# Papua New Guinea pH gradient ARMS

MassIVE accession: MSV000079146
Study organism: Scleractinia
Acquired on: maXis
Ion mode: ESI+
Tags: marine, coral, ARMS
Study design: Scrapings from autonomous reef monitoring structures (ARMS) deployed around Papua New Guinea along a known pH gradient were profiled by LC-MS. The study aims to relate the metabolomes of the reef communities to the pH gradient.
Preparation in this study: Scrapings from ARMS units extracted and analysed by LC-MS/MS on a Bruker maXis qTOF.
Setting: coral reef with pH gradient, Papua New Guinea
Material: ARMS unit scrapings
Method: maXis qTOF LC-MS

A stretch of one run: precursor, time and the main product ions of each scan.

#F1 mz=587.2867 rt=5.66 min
m/e;height [%]
437.1927;100
173.0780;29
438.2003;28
439.1932;11
389.9053;9
174.0920;8
437.0111;7
476.7596;7
179.1064;7
216.9269;7
164.9227;6
204.1045;6
493.1549;6
226.9537;6
338.9612;6
462.0394;6
244.9817;6
485.2097;6

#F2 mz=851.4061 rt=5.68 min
m/e;height [%]
437.1914;100
438.2044;21
437.2558;15
656.8103;14
441.9710;13
424.8899;12
134.9996;12
496.0266;12
762.3476;12
294.9387;12
570.8424;12
736.3669;12
402.8970;11
158.9658;10
550.2921;10
439.2099;10
543.3624;10
840.9595;10

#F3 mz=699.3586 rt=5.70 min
m/e;height [%]
699.3550;100
211.0893;20
379.9365;19
288.9177;18
410.2246;18
551.0396;17
201.1608;16
538.3085;15
220.9314;15
537.3162;15
567.7920;14
381.8436;13
634.4246;13
625.1002;12
437.1977;11
285.2244;11
333.1271;11
243.9389;10

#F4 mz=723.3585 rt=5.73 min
m/e;height [%]
723.3566;100
226.9443;35
684.8190;15
593.7229;13
315.1557;13
481.8217;13
544.9037;12
720.1420;12
364.9045;11
334.8947;11
605.0267;11
413.2411;10
479.2085;10
665.5869;10
490.8188;9
721.1411;9
436.8688;9
617.1885;9

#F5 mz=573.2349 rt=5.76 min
m/e;height [%]
573.2296;100
376.6739;10
253.0243;7
481.2899;7
285.2282;7
135.0091;7
253.0972;7
334.9099;7
298.0715;6
132.9955;6
366.2333;6
211.2227;6
209.0877;5
345.0230;5
277.1356;5
288.9138;5
345.2189;5
273.1478;5

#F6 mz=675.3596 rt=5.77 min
m/e;height [%]
675.3572;100
487.7867;18
199.1479;14
231.1071;14
552.8359;14
461.8470;12
261.1389;12
349.1832;11
673.3513;11
129.9809;11
261.2193;11
331.9301;11
225.8876;11
313.1634;11
379.1926;11
349.2092;11
292.9807;10
573.2263;10

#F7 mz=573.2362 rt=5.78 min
m/e;height [%]
573.2299;100
188.9158;8
397.2122;8
506.1343;7
307.1828;7
294.8939;7
428.1847;7
461.2042;7
158.9682;7
199.0518;7
365.9046;6
230.9219;6
211.1960;6
334.8761;6
570.3129;6
340.8572;6
394.8359;6
529.9091;6

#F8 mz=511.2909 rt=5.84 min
m/e;height [%]
511.2857;100
427.2419;20
411.2499;15
402.7215;13
238.0074;12
294.2079;11
238.9048;10
266.8718;10
175.1464;10
137.0586;10
145.0974;9
204.1043;9
258.9497;9
407.8580;8
226.9415;8
397.8557;8
478.1976;8
179.0902;7

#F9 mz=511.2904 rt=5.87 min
m/e;height [%]
511.2859;100
161.1319;20
241.1948;19
259.2068;16
175.1449;16
163.1101;15
217.1991;15
249.0725;15
131.0833;14
467.2978;14
257.9160;14
97.0640;14
227.1481;13
469.2531;13
175.1093;13
375.9007;12
493.2289;12
353.1803;11

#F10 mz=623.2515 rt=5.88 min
m/e;height [%]
623.2452;100
460.1628;9
261.2350;8
333.1926;8
335.2556;8
621.2629;8
268.9958;8
279.2265;7
282.9167;7
338.1333;7
286.9784;7
462.8435;7
261.2061;7
349.1902;7
290.8415;7
343.0366;7
184.0676;6
259.9467;6

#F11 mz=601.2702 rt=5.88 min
m/e;height [%]
375.2476;100
376.2488;24
341.0427;22
248.9933;15
398.9085;11
149.0240;10
599.2502;10
212.9782;10
224.0545;10
230.9903;10
199.0213;9
504.2922;9
424.3150;8
111.0777;8
359.0359;8
288.9913;8
310.0783;8
331.2656;8

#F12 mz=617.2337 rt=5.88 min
m/e;height [%]
617.2262;100
264.9716;27
535.2757;19
217.0440;17
282.9889;16
478.1725;15
221.1327;15
315.1631;15
457.2856;15
141.0198;14
147.0819;14
194.9348;14
317.1761;14
330.9052;14
461.2435;14
158.9685;13
261.2190;13
530.8588;13

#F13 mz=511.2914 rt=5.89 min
m/e;height [%]
511.2840;100
427.2454;24
439.2602;18
195.1377;17
371.2507;16
321.7155;15
215.9810;13
91.0543;13
159.1140;13
402.7935;13
288.9236;12
401.0658;11
422.1695;11
194.9376;10
224.9461;10
235.0263;10
185.1275;10
327.1895;10

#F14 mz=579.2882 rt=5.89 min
m/e;height [%]
261.2216;100
243.2113;47
353.2745;32
149.1307;29
335.2589;27
451.2072;27
311.2219;26
303.2323;20
371.8607;19
393.1853;18
577.3738;18
351.2349;18
159.1165;17
260.9585;17
245.2245;17
107.9661;17
165.1241;17
396.8560;16

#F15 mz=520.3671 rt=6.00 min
m/e;height [%]
520.3630;100
236.1497;30
237.1511;22
415.2874;9
417.2755;9
115.0750;8
184.0697;8
116.1042;7
485.8481;7
277.1841;7
347.1096;7
135.0779;7
305.1766;7
459.1928;7
177.0818;6
190.9535;6
258.1362;6
219.1419;6

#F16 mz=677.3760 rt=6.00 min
m/e;height [%]
677.3698;100
445.8488;9
662.2881;9
419.2210;8
503.2500;7
192.0689;7
574.8690;7
337.0755;7
347.1986;7
363.2519;7
296.9443;6
537.8039;6
219.0888;6
158.9604;6
200.9570;6
557.8049;6
421.1302;6
362.9143;5

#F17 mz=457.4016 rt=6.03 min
m/e;height [%]
457.3976;100
116.0693;54
398.3255;41
158.0789;17
399.3342;17
117.0752;16
380.3137;15
112.0727;14
247.2412;9
350.8917;9
282.2809;9
223.9115;8
142.0473;8
159.0850;8
361.0939;8
139.1095;8
142.1161;8
265.2504;8

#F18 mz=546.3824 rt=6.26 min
m/e;height [%]
236.1485;100
546.3824;71
458.2939;64
457.2903;52
459.2950;31
528.3686;30
237.1466;27
151.0770;22
288.1194;21
144.0972;21
184.0751;21
238.1521;21
460.3043;19
220.9289;18
482.3209;18
289.1595;17
461.2940;17
462.3134;17

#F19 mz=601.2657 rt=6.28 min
m/e;height [%]
601.2640;100
441.2895;9
283.0673;8
478.2681;7
107.9660;6
333.2018;6
313.2685;5
363.0252;5
270.9774;5
346.0175;5
387.3115;5
123.9375;4
181.1254;4
194.9416;4
421.8382;4
262.9297;4
449.9228;4
221.1593;4

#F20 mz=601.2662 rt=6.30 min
m/e;height [%]
442.2764;100
132.9857;74
441.2870;71
185.0391;69
348.1706;62
224.9841;60
265.2412;60
335.1669;58
270.9970;57
301.1947;57
361.0360;55
121.1004;52
289.9925;51
363.2402;51
310.9048;47
326.9147;47
335.2143;47
457.2754;47

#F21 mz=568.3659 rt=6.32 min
m/e;height [%]
481.2903;100
482.2932;63
465.2939;37
466.2919;28
509.2823;26
568.3590;24
184.0709;17
164.0869;14
174.1460;14
131.0873;13
104.1063;12
291.0741;12
484.2951;12
465.3834;11
241.1265;11
249.1500;11
264.9685;11
206.9535;10

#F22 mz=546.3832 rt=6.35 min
m/e;height [%]
236.1469;100
546.3781;67
458.2957;36
528.3729;35
457.2888;34
441.2975;28
237.1594;17
529.3616;11
200.1284;10
261.1410;10
236.1925;9
218.1333;8
544.3450;8
339.2787;7
468.8860;7
144.1034;7
187.0546;7
271.8883;7

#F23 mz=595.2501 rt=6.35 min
m/e;height [%]
595.2419;100
264.9665;18
282.9760;16
535.2254;14
577.2079;10
300.9998;9
369.2177;9
266.9816;8
559.2134;8
455.2734;7
304.9958;7
282.8322;6
479.2815;6
370.2341;6
560.2252;6
361.2367;6
313.2395;6
158.9705;6

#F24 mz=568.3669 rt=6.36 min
m/e;height [%]
481.2871;100
466.3051;41
509.2865;40
439.2463;28
482.2988;27
465.2907;26
174.1464;23
324.0533;23
416.0608;22
388.9415;21
239.2395;20
279.1857;19
417.2511;19
357.1480;19
500.1874;19
522.2125;18
301.1051;18
471.8427;18

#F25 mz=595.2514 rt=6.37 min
m/e;height [%]
595.2425;100
282.9804;19
246.9524;11
300.9879;10
264.9695;9
375.0226;9
228.9459;9
387.2434;7
535.2061;7
401.8907;7
313.2135;7
295.1928;6
560.2321;6
536.2291;5
201.0033;5
313.1938;5
341.0190;5
124.9854;5

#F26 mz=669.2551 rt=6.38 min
m/e;height [%]
601.2608;100
602.2762;38
602.2438;27
452.3106;16
281.1582;14
499.1783;14
632.7057;13
90.9763;12
361.0443;12
582.2563;12
393.3071;12
328.8867;11
107.9742;11
217.1023;10
263.2263;10
621.2045;10
212.9640;10
319.1784;10

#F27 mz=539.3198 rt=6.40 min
m/e;height [%]
539.3183;100
337.1053;13
131.0856;12
132.0970;11
157.0994;10
317.9140;10
245.2196;9
304.9165;9
140.0005;9
487.8646;9
160.9846;9
339.0594;9
402.2660;9
252.1444;8
420.1800;8
136.0769;8
399.2619;8
537.3430;8

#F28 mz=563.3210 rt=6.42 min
m/e;height [%]
563.3192;100
195.0929;19
542.2722;18
350.8912;15
104.1061;15
428.8893;14
98.9753;13
240.2444;13
288.9229;13
329.2440;13
475.2950;12
315.2650;12
294.9315;12
560.3843;12
123.1211;12
235.0930;12
550.8286;12
195.1680;11

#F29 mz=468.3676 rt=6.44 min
m/e;height [%]
381.2956;100
382.2946;33
365.3039;32
194.9301;19
252.9064;15
382.7341;13
262.9245;12
365.3338;12
178.9913;12
161.0122;11
165.0501;11
381.2404;11
336.1848;11
383.3144;11
227.0850;10
468.3719;10
206.1191;9
305.2082;9

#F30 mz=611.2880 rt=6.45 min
m/e;height [%]
611.2834;100
567.2917;24
568.2900;14
539.2481;12
609.4301;11
493.2596;10
248.0088;10
395.1919;9
567.4023;9
407.1301;9
289.2614;9
537.2600;9
358.1570;9
551.2887;9
288.9231;8
194.9261;8
551.3705;8
565.2830;8

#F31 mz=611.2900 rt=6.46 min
m/e;height [%]
611.2852;100
567.2902;37
538.2482;30
200.9573;26
539.2634;25
288.9230;13
430.8489;13
454.8107;13
596.2558;13
107.9616;12
463.2191;12
336.9111;12
516.5069;12
568.3016;12
332.8721;12
434.8445;11
476.2322;11
226.9498;10

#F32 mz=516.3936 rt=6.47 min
m/e;height [%]
516.3860;100
512.2775;25
104.1063;25
346.1315;22
132.1001;21
274.9158;17
332.8430;17
158.9655;16
240.9233;16
247.1192;16
362.9523;16
105.1123;15
227.9644;15
410.8648;14
433.8781;14
514.2896;14
264.2021;13
439.3340;12

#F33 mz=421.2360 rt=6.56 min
m/e;height [%]
321.1407;100
146.9805;93
421.2370;60
221.0557;50
222.0538;20
203.0413;18
156.0307;16
123.1216;16
128.0864;15
179.1438;14
322.1442;13
331.2452;13
147.9842;12
123.0818;12
378.2051;12
141.0865;11
147.1184;11
218.9102;11

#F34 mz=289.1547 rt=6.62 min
m/e;height [%]
130.9998;100
149.0141;25
134.9956;18
128.9886;17
109.0190;16
128.0253;15
112.9880;15
203.0219;15
123.0241;15
183.0428;15
110.0125;14
150.0168;14
200.9998;14
121.0235;13
261.1640;13
95.0902;13
115.9544;13
129.0135;13

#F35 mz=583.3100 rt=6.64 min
m/e;height [%]
515.3168;100
516.3183;28
299.0744;12
517.3303;8
537.2988;7
412.1767;6
455.1034;6
259.0808;6
159.1160;6
235.1537;5
135.0154;5
275.1467;5
164.9834;5
276.1545;5
281.0623;5
263.1226;5
503.0400;5
538.3162;5

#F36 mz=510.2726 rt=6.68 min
m/e;height [%]
510.2671;100
339.2908;25
310.1575;21
207.1124;18
189.1024;17
242.9890;17
375.2344;16
173.0772;16
333.2838;15
226.9507;15
155.1377;14
210.1018;14
246.1325;14
165.1602;13
313.2847;13
498.2061;13
419.3408;13
424.2252;13

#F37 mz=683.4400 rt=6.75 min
m/e;height [%]
683.4310;100
226.9531;22
198.1515;17
242.9233;16
643.0450;15
321.2368;15
255.0410;15
355.1391;14
508.8515;14
158.9682;13
614.4026;13
371.1743;12
539.2040;12
591.2470;12
347.9003;12
314.3364;12
537.1679;12
536.8727;12

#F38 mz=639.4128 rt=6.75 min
m/e;height [%]
639.4078;100
151.0716;28
221.1529;26
209.1361;26
502.1217;25
333.2248;21
345.2290;19
545.3819;18
207.1335;17
107.0826;16
605.2662;16
418.8753;15
125.0967;15
243.1777;14
265.1932;14
329.1886;14
187.1039;14
471.3117;14

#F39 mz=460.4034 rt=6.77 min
m/e;height [%]
460.3986;100
136.9186;10
415.1769;10
106.0595;10
398.2920;9
345.1329;9
163.1228;9
424.3062;9
107.9638;8
189.0444;8
375.2913;8
444.2834;8
213.1238;8
349.2380;7
458.3367;7
347.0842;7
321.2119;7
236.1501;6

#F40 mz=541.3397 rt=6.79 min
m/e;height [%]
541.3337;100
200.9515;11
115.0430;9
484.9231;9
378.2925;8
399.2135;7
498.9776;7
407.8931;7
441.7443;7
314.0996;6
184.9457;5
272.8737;5
279.1160;5
336.1080;5
491.2766;5
339.9427;5
237.0988;5
407.1378;4

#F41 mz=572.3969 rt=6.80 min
m/e;height [%]
485.3224;100
572.3926;36
469.3274;34
486.3190;29
470.3246;26
470.4863;16
228.9721;16
452.8520;14
514.3242;13
350.8872;13
235.1660;12
223.0630;11
293.2112;11
301.1417;11
392.8765;11
421.1712;11
190.9728;11
418.8748;11

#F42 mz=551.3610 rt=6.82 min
m/e;height [%]
236.1493;100
549.2316;75
184.0751;59
227.9553;43
259.0643;43
463.3346;43
200.9570;41
493.2900;41
158.9652;39
549.3610;38
262.9246;35
454.8658;35
504.3399;35
449.3308;35
489.3550;35
474.3750;34
532.3899;34
176.9892;33

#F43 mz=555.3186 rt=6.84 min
m/e;height [%]
555.3140;100
379.2802;39
552.3523;20
107.0437;18
380.2852;17
315.2267;17
552.4187;16
224.9163;16
173.0692;15
301.1406;15
336.9344;13
553.2659;13
158.9585;12
198.9539;12
353.8769;12
421.2920;12
441.3274;12
553.3535;12

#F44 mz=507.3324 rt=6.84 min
m/e;height [%]
507.3289;100
265.1159;18
305.1323;18
236.9166;16
288.9271;15
504.2923;14
200.9520;14
302.9080;13
322.9196;13
186.0874;13
371.1643;12
373.1590;11
423.2639;11
276.9498;11
313.2651;11
359.2132;11
459.2924;11
129.9853;10

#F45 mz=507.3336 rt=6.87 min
m/e;height [%]
507.3297;100
220.9364;34
194.9408;20
263.0917;19
242.9986;18
300.9236;17
198.2083;17
136.0640;16
200.1041;16
107.9683;14
381.1992;14
446.1830;14
317.2127;13
364.2101;13
293.1717;13
360.7620;13
395.2646;13
368.8777;12

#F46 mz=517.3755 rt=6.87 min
m/e;height [%]
517.3739;100
514.4210;36
515.3199;19
97.0663;18
246.0391;18
433.3165;17
324.8938;16
145.1073;16
121.0939;13
387.2771;13
336.8360;13
415.9654;12
426.8449;12
377.8145;12
134.9976;12
270.1531;12
288.9174;11
302.0155;11

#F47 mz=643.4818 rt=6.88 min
m/e;height [%]
643.4761;100
640.4083;5
639.4008;5
314.2204;2
357.1415;2
545.8895;2
641.5491;2
305.9289;2
487.2931;2
164.9174;2
330.7341;2
425.1302;2
345.1560;2
517.8073;2
562.3941;2
330.2195;2
372.8976;2
398.8965;2

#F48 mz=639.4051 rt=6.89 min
m/e;height [%]
639.4030;100
330.2204;20
345.2369;18
286.1967;18
452.2732;17
381.2139;16
441.3147;16
237.1515;16
467.2613;16
262.1510;15
418.8882;15
195.1349;15
288.9202;15
477.8461;15
421.2907;14
549.3591;14
197.1278;14
256.1423;14

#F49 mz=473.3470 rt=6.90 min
m/e;height [%]
473.3427;100
173.0796;13
309.0908;13
250.9421;12
112.9989;12
263.1234;12
134.9812;11
142.1280;11
425.1681;10
460.2994;10
220.9315;9
467.2210;9
123.1169;9
251.0934;9
409.0727;9
163.0748;9
361.0789;9
287.2346;9

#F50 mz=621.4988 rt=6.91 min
m/e;height [%]
405.4088;100
406.4114;38
109.0997;28
387.3986;24
97.0996;22
137.1301;21
291.3139;18
388.4022;15
378.2593;13
465.2236;13
95.0843;13
282.2882;13
346.3626;13
320.3324;13
319.2292;12
424.4311;12
153.1709;12
222.2354;12

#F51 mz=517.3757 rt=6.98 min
m/e;height [%]
517.3694;100
236.1489;37
515.4167;31
514.4092;19
515.3227;12
140.0655;10
498.3960;9
249.1832;8
507.5206;8
496.4010;8
111.1136;7
112.1186;7
342.1825;7
353.3161;7
226.9538;7
298.2779;7
243.9457;6
109.1004;6

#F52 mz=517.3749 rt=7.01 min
m/e;height [%]
517.3685;100
515.4156;56
514.4133;39
515.3177;36
237.1454;33
236.1458;32
294.8944;26
219.1425;24
339.2711;23
243.9359;22
496.8428;20
313.1876;20
274.9119;19
497.3974;19
137.0050;18
128.9571;18
213.0544;18
214.9187;18

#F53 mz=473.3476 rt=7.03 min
m/e;height [%]
473.3415;100
327.1822;12
272.9106;12
219.9741;10
333.1562;10
368.8540;10
227.0224;10
198.9342;9
146.0651;9
299.1717;9
352.1380;9
417.2278;8
406.1676;8
236.1534;8
274.9165;7
384.1104;7
361.2566;7
416.1716;7

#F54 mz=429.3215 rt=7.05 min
m/e;height [%]
429.3207;100
158.9631;10
214.9204;10
324.3300;9
409.2578;9
144.0874;8
257.1178;8
311.2993;7
346.8399;7
381.2060;6
312.3040;6
371.1432;5
426.6630;5
386.2155;4
424.0074;4
425.4511;3

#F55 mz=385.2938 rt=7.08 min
m/e;height [%]
385.2899;100
274.1747;15
324.3213;13
195.0627;11
188.9818;11
226.9146;11
204.9041;9
233.9292;9
251.2007;8
221.1446;7
334.9060;7
242.9113;7
211.0721;6

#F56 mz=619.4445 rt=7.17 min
m/e;height [%]
619.4406;100
158.9636;17
221.1537;15
289.1410;14
335.2305;14
423.8400;13
409.2221;13
353.2373;12
307.2360;12
596.0005;12
351.2414;11
330.9133;11
291.1643;11
251.2104;10
311.2187;10
333.2159;10
340.2265;10
407.2919;10

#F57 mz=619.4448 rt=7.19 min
m/e;height [%]
107.9661;100
599.1481;97
121.0982;95
184.0704;92
175.1492;90
147.0820;87
291.1541;87
337.1425;86
297.2542;84
575.2625;84
171.1112;83
412.8494;81
330.9118;78
561.2435;78
537.1276;75
280.8986;73
111.0044;71
278.8942;71

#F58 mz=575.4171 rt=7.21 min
m/e;height [%]
575.4105;100
379.3926;25
361.3815;15
288.9126;14
141.1262;12
111.1181;12
226.9475;11
125.1303;11
165.1655;9
97.1015;9
107.9659;9
137.1448;9
221.2156;9
295.3253;9
153.1643;9
352.2203;8
125.0991;8
334.8658;8

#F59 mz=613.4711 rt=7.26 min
m/e;height [%]
613.4675;100
390.8618;6
443.0321;6
204.9618;6
344.8759;6
571.8038;5
243.9368;5
309.1479;5
226.9423;5
531.3973;5
336.1465;5
566.2966;5
266.1353;5
307.8685;5
413.2186;4
268.9543;4
317.0147;4
284.1308;4

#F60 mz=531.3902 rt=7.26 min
m/e;height [%]
531.3890;100
350.8856;13
262.9192;11
423.6976;11
158.9665;11
298.9766;11
306.2573;10
383.3126;10
237.1033;10
457.8619;10
355.2159;9
419.2726;9
297.9313;8
337.9113;8
237.1585;8
484.2207;7
247.1427;7
496.3568;7
